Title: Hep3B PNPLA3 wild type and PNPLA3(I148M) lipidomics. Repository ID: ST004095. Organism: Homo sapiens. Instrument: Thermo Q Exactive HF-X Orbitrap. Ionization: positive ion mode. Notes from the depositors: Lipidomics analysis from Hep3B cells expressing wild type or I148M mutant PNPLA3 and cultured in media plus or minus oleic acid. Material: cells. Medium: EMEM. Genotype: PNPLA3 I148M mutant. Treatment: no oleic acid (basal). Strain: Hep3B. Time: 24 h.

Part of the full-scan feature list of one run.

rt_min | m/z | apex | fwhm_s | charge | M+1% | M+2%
12.12 | 1501.102 | 1.0e6 | 12 | 1 | 72 | -
12.12 | 1508.066 | 7.5e5 | 3 | 1 | 135 | -
12.12 | 1565.130 | 7.2e5 | 13 | - | - | -
12.12 | 1124.978 | 7.0e5 | 5 | - | - | -
12.12 | 639.535 | 6.9e5 | 5 | - | - | -
12.12 | 708.609 | 6.3e5 | 19 | - | - | -
12.12 | 527.435 | 5.3e5 | 24 | - | - | -
12.13 | 582.557 | 2.0e6 | 8 | 1 | 43 | -
12.15 | 438.379 | 7.3e5 | 14 | - | - | -
12.15 | 565.519 | 6.4e5 | 8 | - | - | -
12.15 | 1313.106 | 5.9e5 | 3 | - | - | -
12.16 | 584.473 | 1.2e6 | 24 | - | - | -
12.16 | 702.651 | 1.2e6 | 21 | - | - | -
12.16 | 890.657 | 9.1e5 | 8 | - | - | -
12.16 | 848.618 | 8.8e5 | 22 | - | - | -
12.16 | 666.602 | 7.8e5 | 24 | - | - | -
12.16 | 1078.725 | 7.6e5 | 10 | 1 | 77 | -
12.16 | 791.571 | 5.9e5 | 13 | - | - | -
12.18 | 526.431 | 1.7e6 | 28 | - | - | -
12.18 | 591.535 | 1.6e6 | 16 | 1 | 49 | -
12.18 | 864.575 | 1.0e6 | 10 | 1 | 41 | -
12.18 | 804.551 | 9.4e5 | 16 | - | - | -
12.19 | 776.545 | 2.6e6 | 12 | 1 | 41 | -
12.19 | 918.607 | 1.8e6 | 6 | 1 | 63 | -
12.19 | 693.687 | 8.5e5 | 8 | - | - | -
12.19 | 526.520 | 6.5e5 | 6 | - | - | -
12.19 | 711.566 | 4.9e5 | 5 | - | - | -
12.21 | 641.550 | 1.2e6 | 7 | 1 | 61 | 28
12.21 | 666.658 | 8.8e5 | 30 | - | - | -
12.21 | 617.550 | 5.8e5 | 15 | - | - | -
12.22 | 838.559 | 6.7e6 | 10 | 1 | 47 | 22
12.22 | 570.457 | 1.9e6 | 27 | - | - | -
12.22 | 227.070 | 1.2e6 | 32 | - | - | -
12.22 | 214.445 | 9.1e5 | 8 | - | - | -
12.22 | 496.421 | 8.8e5 | 25 | 1 | 39 | -
12.22 | 767.628 | 5.7e5 | 11 | - | - | -
12.24 | 836.544 | 3.4e6 | 13 | 1 | 45 | -
12.24 | 703.626 | 2.1e6 | 27 | - | - | -
12.24 | 886.632 | 2.0e6 | 12 | 1 | 58 | 19
12.24 | 667.613 | 1.8e6 | 25 | - | - | -
12.24 | 729.660 | 1.3e6 | 16 | 1 | 40 | -
12.24 | 657.593 | 1.2e6 | 17 | 1 | 42 | -
12.24 | 313.321 | 7.2e5 | 25 | - | - | -
12.24 | 860.540 | 6.0e5 | 5 | - | - | -
12.24 | 700.606 | 5.7e5 | 22 | - | - | -
12.25 | 681.650 | 5.0e6 | 28 | 1 | 51 | 15
12.25 | 683.609 | 1.4e6 | 28 | - | - | -
12.25 | 718.646 | 9.2e5 | 21 | 1 | 69 | -
12.25 | 719.608 | 6.5e5 | 17 | - | - | -
12.25 | 805.554 | 5.9e5 | 16 | - | - | -
12.25 | 747.654 | 5.7e5 | 8 | - | - | -
12.27 | 600.468 | 1.2e6 | 37 | - | - | -
12.27 | 724.605 | 9.2e5 | 21 | - | - | -
12.27 | 703.655 | 5.9e5 | 22 | - | - | -
12.27 | 730.682 | 5.5e5 | 13 | - | - | -
12.28 | 844.584 | 2.0e6 | 9 | 1 | 55 | -
12.28 | 745.656 | 1.8e6 | 18 | - | - | -
12.28 | 658.510 | 1.5e6 | 43 | - | - | -
12.28 | 512.416 | 1.1e6 | 32 | - | - | -
12.28 | 468.389 | 6.7e5 | 15 | - | - | -
12.28 | 723.510 | 6.0e5 | 26 | - | - | -
12.30 | 665.655 | 1.9e6 | 27 | - | - | -
12.30 | 613.480 | 9.9e5 | 5 | - | - | -
12.30 | 608.525 | 9.7e5 | 6 | - | - | -
12.30 | 707.604 | 9.4e5 | 23 | - | - | -
12.31 | 707.491 | 5.6e5 | 12 | - | - | -
12.33 | 614.484 | 1.7e6 | 33 | - | - | -
12.34 | 702.622 | 6.5e6 | 28 | - | - | -
12.34 | 274.274 | 1.7e6 | 20 | 1 | 30 | -
12.34 | 742.573 | 9.5e5 | 28 | 1 | 49 | -
12.34 | 828.622 | 8.2e5 | 26 | 1 | 59 | -
12.34 | 704.555 | 5.6e5 | 10 | - | - | -
12.36 | 820.579 | 2.1e6 | 12 | 1 | 48 | -
12.36 | 723.602 | 1.9e6 | 19 | - | - | -
12.36 | 665.599 | 1.5e6 | 28 | - | - | -
12.36 | 702.536 | 1.3e6 | 29 | - | - | -
12.36 | 577.519 | 1.2e6 | 13 | 1 | 49 | -
12.36 | 752.521 | 7.2e5 | 5 | - | - | -
12.36 | 848.554 | 6.4e5 | 25 | 1 | 71 | -
12.37 | 784.650 | 1.4e6 | 4 | - | - | -
12.37 | 628.499 | 1.0e6 | 48 | - | - | -
12.37 | 874.556 | 6.9e5 | 8 | - | - | -
12.37 | 726.543 | 5.1e5 | 5 | - | - | -
12.39 | 768.590 | 6.2e6 | 11 | 1 | 54 | 14
12.39 | 586.517 | 1.6e6 | 5 | - | - | -
12.39 | 744.589 | 1.5e6 | 13 | - | - | -
12.39 | 790.536 | 1.4e6 | 5 | - | - | -
12.39 | 784.670 | 1.2e6 | 17 | - | - | -
12.39 | 482.405 | 1.2e6 | 22 | - | - | -
12.39 | 882.598 | 1.1e6 | 5 | - | - | -
12.39 | 684.611 | 8.6e5 | 22 | - | - | -
12.39 | 778.198 | 8.2e5 | 10 | - | - | -
12.40 | 718.574 | 5.5e6 | 15 | 1 | 46 | 13
12.40 | 540.447 | 1.1e6 | 46 | - | - | -
12.40 | 1552.135 | 6.8e5 | 4 | - | - | -
12.40 | 1540.134 | 6.7e5 | 4 | - | - | -
12.42 | 932.622 | 6.2e6 | 6 | 1 | 51 | 20
12.42 | 564.535 | 4.0e6 | 6 | 1 | 46 | -
12.42 | 856.583 | 3.7e6 | 4 | 1 | 51 | -
12.42 | 858.597 | 2.3e6 | 6 | - | - | -
12.42 | 778.607 | 1.7e6 | 4 | - | - | -
12.43 | 655.565 | 4.6e6 | 6 | - | - | -
12.43 | 546.524 | 3.9e6 | 6 | 1 | 38 | -
12.43 | 772.526 | 2.7e6 | 6 | 1 | 43 | -
12.43 | 757.621 | 1.6e6 | 6 | - | - | -
12.43 | 601.519 | 1.5e6 | 5 | 1 | 50 | -
12.45 | 1568.159 | 2.4e6 | 7 | 1 | 117 | -
12.45 | 915.595 | 2.1e6 | 5 | 1 | 56 | -
12.45 | 1502.115 | 2.0e6 | 8 | 1 | 106 | 73
12.45 | 1465.167 | 1.9e6 | 4 | 1 | 72 | -
12.45 | 1490.115 | 1.9e6 | 4 | - | - | -
12.45 | 1477.102 | 1.8e6 | 4 | - | - | -
12.45 | 627.535 | 1.2e6 | 8 | - | - | -
12.46 | 1545.164 | 1.9e6 | 7 | - | - | -
12.46 | 1125.849 | 1.7e6 | 3 | - | - | -
12.48 | 728.786 | 5.9e6 | 5 | - | - | -
12.48 | 740.421 | 5.6e6 | 5 | - | - | -
12.48 | 754.493 | 4.6e6 | 4 | - | - | -
12.48 | 729.777 | 2.9e6 | 8 | - | - | -
12.48 | 734.931 | 2.5e6 | 7 | - | - | -
12.48 | 1506.144 | 2.2e6 | 7 | 1 | 81 | -
12.48 | 759.068 | 1.9e6 | 6 | - | - | -
12.49 | 889.580 | 4.2e6 | 5 | 1 | 58 | -
12.49 | 1516.128 | 2.1e6 | 5 | 1 | 119 | -
12.49 | 1594.176 | 2.0e6 | 7 | 1 | 98 | -
12.49 | 1493.127 | 1.6e6 | 5 | - | - | -
12.51 | 1518.644 | 2.3e6 | 12 | 2 | 113 | -
12.51 | 1596.190 | 2.3e6 | 9 | 1 | 70 | -
12.52 | 818.569 | 6.9e6 | 7 | 1 | 71 | -
12.52 | 1518.142 | 2.9e6 | 11 | 1 | 91 | -
12.52 | 1649.157 | 2.0e6 | 6 | 1 | 98 | -
12.52 | 302.792 | 1.4e6 | 8 | - | - | -
12.53 | 214.444 | 4.6e6 | 15 | - | - | -
12.53 | 1526.115 | 3.2e6 | 8 | 1 | 89 | 110
12.53 | 1495.039 | 1.6e6 | 6 | - | - | -
12.53 | 1533.153 | 1.5e6 | 8 | - | - | -
12.55 | 755.476 | 5.0e6 | 10 | - | - | -
12.55 | 767.773 | 5.0e6 | 12 | - | - | -
12.55 | 760.411 | 3.2e6 | 18 | - | - | -
12.55 | 1152.367 | 2.7e6 | 13 | - | - | -
12.55 | 799.545 | 1.5e6 | 27 | - | - | -
12.56 | 214.448 | 4.5e6 | 17 | - | - | -
12.56 | 760.186 | 3.9e6 | 9 | 1 | 60 | -
12.56 | 760.953 | 3.1e6 | 10 | 2 | 80 | -
12.56 | 761.738 | 2.2e6 | 9 | - | - | -
12.56 | 302.789 | 1.5e6 | 5 | - | - | -
12.58 | 1578.146 | 2.3e6 | 10 | 1 | 114 | -
12.59 | 651.535 | 4.2e6 | 9 | 1 | 52 | -
12.61 | 760.200 | 4.7e6 | 10 | - | - | -
12.61 | 779.559 | 2.1e6 | 12 | 2 | 84 | -
12.62 | 1151.865 | 3.5e6 | 9 | - | - | -
12.62 | 760.216 | 3.3e6 | 14 | - | - | -
12.62 | 728.604 | 3.0e6 | 6 | - | - | -
12.62 | 1532.655 | 2.1e6 | 7 | - | - | -
12.62 | 761.986 | 1.9e6 | 11 | - | - | -
12.62 | 1550.190 | 1.7e6 | 10 | - | - | -
12.64 | 692.522 | 7.1e6 | 9 | 1 | 48 | -
12.64 | 772.076 | 2.5e6 | 17 | - | - | -
12.65 | 910.646 | 5.7e6 | 7 | 1 | 55 | -
12.65 | 760.736 | 4.0e6 | 12 | - | - | -
12.65 | 313.273 | 2.4e6 | 7 | - | - | -
12.65 | 1453.104 | 2.0e6 | 12 | - | - | -
12.65 | 783.636 | 1.0e6 | 11 | - | - | -
12.66 | 1531.651 | 3.7e6 | 12 | - | - | -
12.66 | 790.613 | 3.6e6 | 16 | - | - | -
12.66 | 551.504 | 2.4e6 | 6 | - | - | -
12.66 | 1544.658 | 1.9e6 | 6 | - | - | -
12.66 | 1159.348 | 1.5e6 | 7 | - | - | -
12.68 | 798.541 | 3.1e6 | 18 | - | - | -
12.68 | 1568.159 | 1.4e6 | 7 | - | - | -
12.69 | 840.575 | 5.6e6 | 11 | 1 | 57 | -
12.69 | 1542.146 | 3.3e6 | 17 | 1 | 85 | 73
12.69 | 780.192 | 2.5e6 | 18 | - | - | -
12.69 | 1164.874 | 1.2e6 | 6 | 2 | 141 | -
12.71 | 786.532 | 3.4e6 | 10 | - | - | -
12.71 | 936.662 | 1.4e6 | 8 | - | - | -
12.72 | 760.713 | 3.4e6 | 14 | - | - | -
12.72 | 302.790 | 1.2e6 | 27 | - | - | -
12.74 | 882.606 | 5.2e6 | 8 | 1 | 51 | -
12.74 | 824.616 | 2.4e6 | 25 | 1 | 48 | -
12.74 | 1452.100 | 1.9e6 | 13 | - | - | -
12.75 | 605.550 | 6.2e6 | 8 | 1 | 47 | -
12.75 | 1573.198 | 3.9e6 | 14 | 1 | 41 | -
12.75 | 865.579 | 2.3e6 | 6 | - | - | -
12.75 | 1501.099 | 1.7e6 | 6 | - | - | -
12.75 | 804.622 | 1.3e6 | 22 | - | - | -
12.78 | 750.544 | 2.5e6 | 9 | 1 | 74 | -
12.78 | 793.086 | 2.3e6 | 18 | - | - | -
12.78 | 724.198 | 1.2e6 | 4 | - | - | -
12.78 | 712.943 | 9.1e5 | 6 | - | - | -
12.80 | 740.520 | 4.2e6 | 11 | 1 | 49 | -
12.80 | 806.568 | 1.4e6 | 16 | - | - | -
12.80 | 761.208 | 9.0e5 | 6 | - | - | -
12.81 | 1572.192 | 4.3e6 | 14 | - | - | -
12.81 | 1532.154 | 3.4e6 | 25 | - | - | -
12.81 | 760.984 | 1.6e6 | 5 | - | - | -
12.81 | 781.555 | 1.2e6 | 12 | - | - | -
12.83 | 1462.084 | 6.8e6 | 10 | 1 | 86 | 49
12.83 | 1000.899 | 2.7e6 | 14 | 1 | 69 | -
12.83 | 920.621 | 2.6e6 | 6 | - | - | -
12.83 | 643.566 | 1.9e6 | 6 | - | - | -
12.83 | 1526.114 | 1.2e6 | 5 | - | - | -
12.84 | 1596.192 | 2.0e6 | 10 | 1 | 95 | 61
12.84 | 658.509 | 1.1e6 | 11 | - | - | -
12.84 | 738.653 | 1.0e6 | 6 | - | - | -
12.86 | 963.906 | 6.7e6 | 6 | 1 | 57 | -
12.86 | 1488.099 | 5.5e6 | 8 | 1 | 87 | 37
12.86 | 766.536 | 5.3e6 | 9 | 1 | 43 | -
12.86 | 1531.148 | 4.9e6 | 17 | - | - | -
12.86 | 1533.156 | 1.4e6 | 11 | - | - | -
12.86 | 1552.126 | 1.3e6 | 6 | - | - | -
12.87 | 807.571 | 9.4e5 | 8 | - | - | -
12.87 | 202.647 | 7.0e5 | 6 | - | - | -
12.88 | 832.582 | 3.7e6 | 9 | - | - | -
12.88 | 866.590 | 3.0e6 | 9 | 1 | 42 | -
12.90 | 1570.179 | 4.3e6 | 12 | 1 | 90 | -
12.90 | 1557.155 | 1.7e6 | 16 | - | - | -
12.90 | 1553.131 | 1.2e6 | 8 | - | - | -
12.91 | 1486.082 | 4.2e6 | 8 | 1 | 103 | -
12.93 | 908.622 | 1.7e6 | 11 | - | - | -
12.93 | 703.574 | 9.6e5 | 38 | - | - | -
12.94 | 1578.148 | 6.9e6 | 10 | 1 | 97 | 54
12.94 | 986.887 | 2.3e6 | 10 | - | - | -
12.94 | 839.625 | 1.2e6 | 9 | - | - | -
12.96 | 768.684 | 1.7e6 | 4 | - | - | -
12.96 | 1916.895 | 1.4e6 | 7 | - | - | -
12.96 | 1551.119 | 1.1e6 | 12 | - | - | -
12.96 | 817.388 | 1.1e6 | 16 | - | - | -
12.97 | 763.355 | 3.4e6 | 8 | - | - | -
12.97 | 1005.857 | 2.4e6 | 9 | 1 | 90 | -
12.97 | 1502.115 | 2.1e6 | 11 | 1 | 125 | -
12.97 | 1919.875 | 1.9e6 | 4 | 2 | 227 | -
12.97 | 1916.391 | 1.6e6 | 4 | - | - | -
12.97 | 891.596 | 1.4e6 | 9 | - | - | -
12.97 | 807.510 | 1.2e6 | 11 | - | - | -
12.97 | 1942.398 | 1.0e6 | 8 | - | - | -
12.99 | 762.366 | 7.1e6 | 5 | - | - | -
12.99 | 774.818 | 6.6e6 | 8 | - | - | -
12.99 | 775.834 | 3.7e6 | 8 | - | - | -
12.99 | 579.535 | 3.3e6 | 8 | 1 | 37 | -
12.99 | 1931.875 | 2.4e6 | 5 | - | - | -
12.99 | 768.939 | 1.7e6 | 11 | - | - | -
12.99 | 1027.912 | 1.1e6 | 4 | - | - | -
12.99 | 803.898 | 1.0e6 | 16 | - | - | -
12.99 | 1929.401 | 9.6e5 | 7 | 1 | 98 | -
13.00 | 631.566 | 2.0e6 | 11 | - | - | -
13.00 | 909.624 | 1.4e6 | 7 | - | - | -
13.00 | 965.913 | 1.4e6 | 10 | - | - | -
13.00 | 1932.378 | 1.2e6 | 6 | - | - | -
13.00 | 788.027 | 9.9e5 | 7 | - | - | -
13.02 | 1516.128 | 1.6e6 | 15 | - | - | -
13.02 | 341.305 | 1.2e6 | 12 | - | - | -
13.02 | 655.562 | 7.6e5 | 4 | - | - | -
13.03 | 1558.087 | 3.4e6 | 10 | 1 | 109 | 58
13.03 | 820.585 | 2.3e6 | 11 | 1 | 56 | -
13.03 | 806.506 | 1.9e6 | 9 | - | - | -
13.03 | 1545.112 | 1.3e6 | 7 | - | - | -
13.03 | 1932.876 | 1.1e6 | 5 | - | - | -
13.03 | 932.619 | 1.0e6 | 4 | - | - | -
13.05 | 1562.116 | 5.3e6 | 12 | 1 | 103 | 56
13.05 | 552.535 | 1.3e6 | 7 | - | - | -
13.05 | 534.524 | 1.2e6 | 8 | - | - | -
13.05 | 1582.167 | 1.1e6 | 16 | - | - | -
13.05 | 628.506 | 9.1e5 | 6 | - | - | -
13.05 | 1542.141 | 8.6e5 | 20 | - | - | -
13.06 | 540.535 | 1.5e6 | 6 | - | - | -
13.06 | 1550.116 | 1.3e6 | 17 | - | - | -
13.06 | 1606.170 | 7.7e5 | 6 | - | - | -
13.06 | 817.553 | 6.8e5 | 4 | - | - | -
13.07 | 653.549 | 2.8e6 | 8 | 1 | 40 | -
13.07 | 1517.133 | 1.2e6 | 10 | - | - | -
13.07 | 829.577 | 6.8e5 | 5 | - | - | -
13.07 | 740.520 | 6.2e5 | 23 | - | - | -
13.09 | 1581.164 | 2.0e6 | 17 | - | - | -
13.09 | 783.638 | 8.6e5 | 16 | - | - | -
13.09 | 836.663 | 6.8e5 | 9 | - | - | -
13.10 | 832.582 | 5.2e6 | 11 | 1 | 51 | -
13.10 | 777.564 | 1.6e6 | 10 | 1 | 55 | -
13.10 | 339.289 | 1.4e6 | 9 | - | - | -
13.10 | 761.508 | 1.2e6 | 18 | - | - | -
13.10 | 858.598 | 1.0e6 | 11 | 1 | 58 | -
13.10 | 1598.206 | 8.5e5 | 12 | - | - | -
13.10 | 814.559 | 8.1e5 | 14 | - | - | -
13.10 | 705.485 | 7.7e5 | 7 | - | - | -
13.10 | 864.638 | 7.0e5 | 15 | - | - | -
13.12 | 733.621 | 5.2e6 | 12 | 1 | 42 | -
13.12 | 663.496 | 1.6e6 | 6 | 1 | 64 | -
13.12 | 641.514 | 1.4e6 | 5 | - | - | -
13.12 | 828.574 | 1.1e6 | 9 | - | - | -
13.12 | 679.470 | 1.0e6 | 8 | - | - | -
13.12 | 761.651 | 9.6e5 | 4 | - | - | -
13.12 | 667.529 | 9.3e5 | 6 | - | - | -
13.12 | 1449.086 | 8.5e5 | 9 | 1 | 103 | -
13.12 | 850.560 | 8.2e5 | 10 | - | - | -
13.12 | 551.632 | 8.1e5 | 15 | - | - | -
13.12 | 867.594 | 7.7e5 | 18 | - | - | -
13.12 | 1576.130 | 7.2e5 | 5 | - | - | -
13.12 | 516.514 | 5.4e5 | 4 | - | - | -
13.12 | 760.187 | 5.3e5 | 6 | - | - | -
13.13 | 798.541 | 2.4e6 | 23 | 1 | 78 | 30
13.13 | 792.565 | 1.9e6 | 15 | - | - | -
13.13 | 707.541 | 1.4e6 | 47 | 1 | 37 | -
13.13 | 689.512 | 1.3e6 | 5 | 1 | 56 | -
13.13 | 751.595 | 1.2e6 | 22 | - | - | -
13.13 | 1423.074 | 1.0e6 | 6 | 1 | 62 | -
13.13 | 1548.185 | 1.0e6 | 17 | - | - | -
13.15 | 1546.180 | 2.1e6 | 18 | - | - | -
13.15 | 805.624 | 7.1e5 | 13 | - | - | -
13.15 | 1568.161 | 5.8e5 | 12 | - | - | -
13.15 | 601.472 | 5.0e5 | 8 | - | - | -
13.16 | 550.629 | 1.6e6 | 14 | - | - | -
13.16 | 735.630 | 7.4e5 | 8 | - | - | -
13.18 | 1574.202 | 8.1e5 | 13 | - | - | -
13.18 | 1479.119 | 5.9e5 | 7 | - | - | -
13.18 | 1534.176 | 5.3e5 | 12 | - | - | -
13.19 | 786.533 | 2.3e6 | 18 | 1 | 46 | -
13.19 | 787.519 | 1.5e6 | 19 | - | - | -
13.19 | 787.689 | 1.4e6 | 20 | - | - | -
13.19 | 882.607 | 1.0e6 | 5 | - | - | -
13.19 | 752.603 | 5.1e5 | 8 | - | - | -
13.21 | 753.549 | 6.1e6 | 6 | 1 | 42 | 16
13.21 | 1504.132 | 3.5e6 | 8 | 1 | 79 | 43
13.21 | 551.503 | 3.0e6 | 6 | 1 | 37 | -
13.21 | 566.550 | 1.4e6 | 7 | 1 | 41 | -
13.21 | 282.279 | 1.3e6 | 10 | - | - | -
13.21 | 804.622 | 1.2e6 | 22 | - | - | -
13.21 | 786.491 | 9.0e5 | 11 | 2 | 59 | -
13.21 | 1515.119 | 8.3e5 | 10 | - | - | -
13.21 | 1492.130 | 7.5e5 | 9 | - | - | -
13.21 | 1541.144 | 6.4e5 | 7 | - | - | -
13.22 | 766.536 | 6.2e6 | 9 | 1 | 51 | -
13.22 | 313.274 | 4.7e6 | 8 | 1 | 23 | -
13.22 | 1488.101 | 3.7e6 | 6 | 1 | 91 | 48
13.22 | 1518.148 | 9.0e5 | 7 | 1 | 61 | -
13.22 | 1335.851 | 7.2e5 | 6 | 1 | 98 | -
13.22 | 1510.084 | 6.5e5 | 4 | 1 | 103 | -
13.22 | 1476.107 | 5.4e5 | 9 | - | - | -
13.24 | 1531.152 | 4.1e6 | 8 | 1 | 47 | -
13.24 | 809.651 | 3.3e6 | 16 | - | - | -
13.24 | 752.559 | 1.1e6 | 8 | - | - | -
13.24 | 817.578 | 8.8e5 | 13 | - | - | -
13.24 | 1352.879 | 6.4e5 | 3 | - | - | -
13.24 | 1527.124 | 5.9e5 | 11 | - | - | -
13.24 | 786.197 | 5.8e5 | 6 | - | - | -
13.24 | 822.596 | 5.6e5 | 8 | - | - | -
13.25 | 794.605 | 1.8e6 | 17 | - | - | -
13.25 | 790.616 | 1.6e6 | 16 | - | - | -
13.25 | 600.468 | 1.2e6 | 385 | - | - | -
13.25 | 788.520 | 1.1e6 | 10 | - | - | -
13.25 | 1482.904 | 1.0e6 | 5 | 1 | 95 | -
13.25 | 750.528 | 8.4e5 | 4 | - | - | -
13.25 | 738.652 | 8.3e5 | 5 | - | - | -
13.27 | 1148.767 | 1.8e6 | 6 | 1 | 83 | -
13.27 | 779.565 | 1.5e6 | 13 | - | - | -
13.27 | 840.575 | 1.5e6 | 13 | 1 | 44 | -
13.27 | 794.105 | 8.1e5 | 16 | - | - | -
13.27 | 761.670 | 8.0e5 | 10 | - | - | -
13.28 | 786.686 | 2.8e6 | 23 | - | - | -
13.28 | 787.672 | 1.1e6 | 14 | - | - | -
13.29 | 824.557 | 2.3e6 | 20 | 1 | 58 | 32
13.29 | 830.638 | 1.6e6 | 17 | - | - | -
13.29 | 810.651 | 1.2e6 | 12 | - | - | -
13.29 | 786.735 | 5.3e5 | 10 | - | - | -
13.32 | 781.182 | 7.9e5 | 22 | - | - | -
13.34 | 631.566 | 7.1e6 | 7 | 1 | 46 | 12
13.34 | 798.599 | 3.7e6 | 21 | - | - | -
13.34 | 891.596 | 2.7e6 | 6 | 1 | 67 | 22
13.34 | 913.578 | 1.2e6 | 5 | 1 | 55 | -
13.34 | 876.570 | 8.5e5 | 18 | 1 | 45 | -
13.35 | 1279.825 | 2.5e6 | 6 | 1 | 65 | 32
13.35 | 771.635 | 1.2e6 | 13 | - | - | -
13.35 | 829.679 | 8.7e5 | 12 | 1 | 49 | -
13.37 | 831.640 | 1.1e6 | 19 | - | - | -
13.37 | 944.558 | 6.4e5 | 11 | - | - | -
13.38 | 799.603 | 2.0e6 | 16 | - | - | -
13.38 | 1323.043 | 1.0e6 | 6 | 1 | 79 | 51
13.38 | 786.710 | 6.4e5 | 6 | - | - | -
13.38 | 658.595 | 5.4e5 | 28 | - | - | -
13.38 | 741.542 | 5.4e5 | 5 | - | - | -
13.40 | 818.605 | 2.8e6 | 17 | 1 | 59 | 25
13.40 | 781.557 | 8.9e5 | 38 | - | - | -
13.41 | 1349.059 | 1.5e6 | 8 | 1 | 75 | 40
13.41 | 1119.914 | 8.3e5 | 5 | 1 | 79 | -
13.41 | 723.511 | 7.4e5 | 32 | - | - | -
13.43 | 579.438 | 3.9e6 | 6 | 1 | 46 | 15
13.43 | 686.574 | 1.9e6 | 7 | - | - | -
13.43 | 691.527 | 1.5e6 | 6 | - | - | -
13.43 | 1309.836 | 1.2e6 | 5 | 1 | 69 | 23
13.43 | 1106.755 | 8.0e5 | 7 | 1 | 73 | -
13.43 | 1326.862 | 6.0e5 | 6 | 1 | 67 | -
13.43 | 826.623 | 5.3e5 | 15 | - | - | -
13.43 | 1331.818 | 4.9e5 | 5 | - | - | -
13.44 | 558.509 | 7.1e6 | 6 | 1 | 37 | 10
13.44 | 745.622 | 6.2e6 | 16 | - | - | -
13.44 | 285.242 | 4.3e6 | 7 | 1 | 19 | -
13.44 | 523.472 | 4.0e6 | 6 | 1 | 46 | -
13.44 | 537.535 | 1.3e6 | 65 | - | - | -
13.44 | 1098.985 | 7.1e5 | 5 | - | - | -
13.46 | 1129.956 | 5.0e6 | 6 | 1 | 78 | 36
13.46 | 806.569 | 2.7e6 | 10 | 1 | 42 | -
